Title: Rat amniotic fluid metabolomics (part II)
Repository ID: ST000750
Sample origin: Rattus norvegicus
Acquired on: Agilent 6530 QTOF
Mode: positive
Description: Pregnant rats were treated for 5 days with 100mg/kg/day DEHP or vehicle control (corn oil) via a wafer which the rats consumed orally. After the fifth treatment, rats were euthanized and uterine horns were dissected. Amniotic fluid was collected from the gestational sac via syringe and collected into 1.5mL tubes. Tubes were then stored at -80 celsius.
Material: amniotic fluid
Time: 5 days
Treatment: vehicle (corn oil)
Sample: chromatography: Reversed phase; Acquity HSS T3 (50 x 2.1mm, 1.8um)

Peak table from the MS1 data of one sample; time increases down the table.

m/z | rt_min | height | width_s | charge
450.291 | 22.70 | 2.0e3 | 3 | -
589.419 | 22.70 | 1.9e3 | 3 | -
489.346 | 22.70 | 1.9e3 | 7 | -
627.421 | 22.70 | 1.9e3 | 4 | -
360.221 | 22.70 | 5.8e3 | 3 | -
281.245 | 22.70 | 5.4e3 | 11 | -
183.619 | 22.70 | 4.7e3 | 3 | -
600.442 | 22.70 | 4.3e3 | 3 | -
433.329 | 22.70 | 4.1e3 | 3 | -
303.223 | 22.70 | 3.7e3 | 3 | -
498.340 | 22.70 | 2.1e3 | 3 | -
330.164 | 22.70 | 1.9e3 | 2 | -
471.324 | 22.70 | 1.8e3 | 4 | -
180.613 | 22.71 | 9.1e3 | 3 | -
497.346 | 22.71 | 5.7e3 | 3 | -
333.254 | 22.71 | 3.8e3 | 6 | -
160.612 | 22.71 | 3.7e3 | 3 | -
181.120 | 22.71 | 3.4e3 | 2 | -
169.986 | 22.71 | 3.3e3 | 8 | -
469.325 | 22.71 | 2.1e3 | 4 | -
360.323 | 22.72 | 3.4e3 | 16 | -
465.322 | 22.72 | 2.8e3 | 3 | -
481.363 | 22.73 | 8.9e3 | 5 | -
182.977 | 22.73 | 5.0e3 | 9 | -
374.727 | 22.73 | 2.9e3 | 4 | -
605.420 | 22.73 | 2.4e3 | 5 | -
429.300 | 22.74 | 9.1e3 | 4 | 1
278.179 | 22.74 | 4.6e3 | 3 | -
146.958 | 22.74 | 2.9e3 | 12 | -
609.353 | 22.74 | 2.1e3 | 5 | -
112.987 | 22.74 | 2.0e3 | 6 | -
689.536 | 22.74 | 2.0e3 | 6 | -
460.303 | 22.75 | 4.0e3 | 4 | -
160.616 | 22.75 | 2.8e3 | 3 | -
504.335 | 22.75 | 2.4e3 | 5 | -
487.342 | 22.75 | 2.2e3 | 6 | -
666.643 | 22.75 | 2.0e3 | 3 | -
721.507 | 22.75 | 9.3e3 | 3 | 1
765.537 | 22.75 | 5.2e3 | 3 | 1
416.279 | 22.75 | 5.0e3 | 4 | 2
438.291 | 22.75 | 4.8e3 | 4 | -
809.557 | 22.75 | 3.2e3 | 3 | 1
158.995 | 22.75 | 2.6e3 | 8 | -
535.323 | 22.75 | 2.4e3 | 3 | -
155.003 | 22.75 | 2.2e3 | 24 | -
607.377 | 22.75 | 2.1e3 | 4 | -
92.474 | 22.75 | 1.9e3 | 7 | -
133.971 | 22.75 | 1.8e3 | 5 | -
186.118 | 22.76 | 5.9e3 | 7 | 2
281.186 | 22.76 | 3.1e3 | 3 | -
234.152 | 22.76 | 2.6e3 | 6 | 2
214.987 | 22.76 | 2.1e3 | 10 | -
286.253 | 22.77 | 8.3e3 | 3 | -
214.918 | 22.77 | 4.3e3 | 7 | -
359.261 | 22.77 | 3.4e3 | 5 | -
308.199 | 22.77 | 2.5e3 | 4 | -
211.934 | 22.77 | 2.0e3 | 21 | -
229.945 | 22.77 | 1.8e3 | 5 | -
466.333 | 22.78 | 6.3e3 | 3 | -
252.643 | 22.78 | 5.4e3 | 3 | -
188.918 | 22.78 | 4.1e3 | 7 | -
253.146 | 22.78 | 3.3e3 | 5 | -
227.143 | 22.78 | 2.9e3 | 4 | -
220.647 | 22.78 | 2.4e3 | 6 | -
185.109 | 22.79 | 8.4e3 | 32 | -
523.332 | 22.79 | 7.1e3 | 2 | -
169.989 | 22.79 | 4.0e3 | 4 | -
203.052 | 22.79 | 2.4e3 | 17 | -
648.629 | 22.79 | 2.2e3 | 3 | -
142.033 | 22.79 | 2.2e3 | 11 | -
455.309 | 22.79 | 2.1e3 | 2 | -
161.971 | 22.79 | 1.8e3 | 5 | -
157.084 | 22.79 | 1.8e3 | 7 | -
439.319 | 22.80 | 6.9e3 | 4 | -
688.548 | 22.80 | 2.8e3 | 12 | -
350.302 | 22.81 | 3.6e3 | 2 | -
113.974 | 22.81 | 2.3e3 | 32 | -
214.642 | 22.81 | 2.3e3 | 3 | -
908.772 | 22.81 | 2.1e3 | 9 | -
905.751 | 22.81 | 1.9e3 | 9 | -
687.325 | 22.81 | 5.1e3 | 2 | -
754.537 | 22.81 | 2.3e3 | 4 | -
503.370 | 22.82 | 6.4e3 | 5 | 1
425.155 | 22.82 | 3.6e3 | 5 | -
561.406 | 22.82 | 3.5e3 | 3 | 1
387.762 | 22.82 | 3.1e3 | 5 | -
519.366 | 22.82 | 2.6e3 | 5 | -
358.188 | 22.82 | 2.5e3 | 4 | -
524.371 | 22.82 | 2.4e3 | 3 | -
338.336 | 22.82 | 2.3e3 | 8 | -
576.449 | 22.82 | 2.2e3 | 3 | -
400.223 | 22.82 | 2.1e3 | 4 | -
97.981 | 22.82 | 1.9e3 | 5 | -
352.195 | 22.83 | 8.7e3 | 4 | -
189.128 | 22.83 | 8.6e3 | 5 | 2
355.207 | 22.83 | 8.4e3 | 5 | -
703.539 | 22.83 | 7.6e3 | 4 | 1
757.545 | 22.83 | 7.6e3 | 3 | 1
732.479 | 22.83 | 6.8e3 | 2 | -
352.263 | 22.83 | 5.8e3 | 6 | -
340.216 | 22.83 | 5.0e3 | 4 | -
299.189 | 22.83 | 4.9e3 | 4 | -
383.215 | 22.83 | 4.0e3 | 5 | -
411.253 | 22.83 | 3.8e3 | 5 | -
601.449 | 22.83 | 3.4e3 | 4 | -
725.514 | 22.83 | 3.3e3 | 4 | -
309.213 | 22.83 | 3.3e3 | 3 | -
700.452 | 22.83 | 3.2e3 | 4 | -
148.101 | 22.83 | 2.9e3 | 5 | -
392.199 | 22.83 | 2.7e3 | 2 | -
807.673 | 22.83 | 2.5e3 | 2 | -
320.245 | 22.83 | 2.4e3 | 5 | -
382.230 | 22.83 | 2.3e3 | 5 | -
869.614 | 22.83 | 2.2e3 | 3 | -
495.355 | 22.83 | 2.1e3 | 5 | -
627.425 | 22.83 | 2.0e3 | 3 | -
412.154 | 22.83 | 2.0e3 | 5 | -
543.384 | 22.83 | 2.0e3 | 5 | -
420.251 | 22.83 | 1.9e3 | 3 | -
570.405 | 22.83 | 1.8e3 | 3 | -
463.339 | 22.83 | 1.8e3 | 7 | -
491.370 | 22.84 | 8.0e3 | 3 | -
331.264 | 22.84 | 7.3e3 | 3 | -
578.481 | 22.84 | 5.5e3 | 2 | -
626.447 | 22.84 | 4.0e3 | 3 | -
393.294 | 22.84 | 4.0e3 | 3 | -
523.360 | 22.84 | 3.8e3 | 4 | -
416.226 | 22.84 | 3.5e3 | 5 | -
313.169 | 22.84 | 3.1e3 | 4 | -
371.241 | 22.84 | 3.0e3 | 7 | -
593.397 | 22.84 | 2.7e3 | 4 | -
510.385 | 22.84 | 2.5e3 | 2 | -
679.471 | 22.84 | 2.4e3 | 3 | -
532.373 | 22.84 | 2.3e3 | 5 | -
517.375 | 22.84 | 2.3e3 | 7 | -
493.350 | 22.84 | 2.1e3 | 9 | -
276.221 | 22.84 | 2.1e3 | 3 | -
468.348 | 22.84 | 1.8e3 | 4 | -
375.229 | 22.85 | 9.5e3 | 4 | 1
399.219 | 22.85 | 9.1e3 | 4 | -
334.310 | 22.85 | 8.1e3 | 4 | -
387.185 | 22.85 | 5.3e3 | 7 | -
315.708 | 22.85 | 4.0e3 | 4 | -
406.180 | 22.85 | 3.5e3 | 4 | -
515.382 | 22.85 | 3.1e3 | 4 | -
368.248 | 22.85 | 2.0e3 | 3 | -
592.404 | 22.85 | 2.0e3 | 3 | -
665.429 | 22.85 | 2.0e3 | 6 | -
603.440 | 22.85 | 1.9e3 | 4 | -
197.592 | 22.86 | 3.6e3 | 5 | -
455.322 | 22.86 | 3.3e3 | 4 | -
453.331 | 22.86 | 3.3e3 | 17 | -
481.355 | 22.86 | 2.0e3 | 10 | -
220.647 | 22.87 | 2.9e3 | 6 | -
345.212 | 22.88 | 8.6e3 | 6 | -
307.269 | 22.88 | 7.3e3 | 4 | -
267.267 | 22.88 | 5.2e3 | 42 | -
297.277 | 22.88 | 3.9e3 | 3 | -
173.108 | 22.88 | 3.5e3 | 3 | -
393.301 | 22.88 | 3.3e3 | 3 | -
489.328 | 22.88 | 3.0e3 | 5 | -
431.308 | 22.88 | 2.6e3 | 5 | -
193.628 | 22.88 | 2.5e3 | 13 | -
905.761 | 22.88 | 1.9e3 | 4 | 1
533.359 | 22.89 | 2.6e3 | 4 | -
539.391 | 22.90 | 6.2e3 | 5 | -
779.548 | 22.90 | 5.5e3 | 3 | 1
423.291 | 22.90 | 5.2e3 | 6 | -
445.296 | 22.90 | 4.5e3 | 3 | 2
401.266 | 22.90 | 4.1e3 | 3 | -
823.575 | 22.90 | 3.7e3 | 3 | 1
867.599 | 22.90 | 2.1e3 | 3 | -
181.622 | 22.91 | 9.4e3 | 3 | 2
735.523 | 22.91 | 9.1e3 | 3 | 1
363.245 | 22.91 | 8.9e3 | 3 | -
384.209 | 22.91 | 4.9e3 | 5 | -
283.267 | 22.91 | 4.1e3 | 5 | -
405.235 | 22.91 | 3.5e3 | 3 | -
340.281 | 22.91 | 3.1e3 | 3 | -
507.366 | 22.91 | 3.0e3 | 4 | -
251.134 | 22.91 | 2.6e3 | 5 | -
325.210 | 22.91 | 2.6e3 | 3 | -
578.455 | 22.91 | 2.5e3 | 3 | -
621.402 | 22.91 | 2.1e3 | 10 | -
174.632 | 22.91 | 9.5e3 | 4 | -
57.070 | 22.91 | 6.2e3 | 4 | -
630.511 | 22.91 | 5.1e3 | 3 | -
394.264 | 22.91 | 5.0e3 | 3 | -
71.086 | 22.91 | 4.2e3 | 3 | -
161.608 | 22.91 | 3.9e3 | 3 | -
210.598 | 22.91 | 3.4e3 | 3 | -
175.131 | 22.91 | 2.6e3 | 6 | -
355.367 | 22.91 | 2.2e3 | 4 | -
737.509 | 22.91 | 2.0e3 | 5 | -
195.144 | 22.92 | 4.3e3 | 3 | -
317.245 | 22.92 | 3.7e3 | 3 | -
451.166 | 22.92 | 3.5e3 | 6 | -
199.135 | 22.92 | 3.4e3 | 3 | -
466.375 | 22.92 | 1.9e3 | 7 | -
223.598 | 22.92 | 1.9e3 | 3 | -
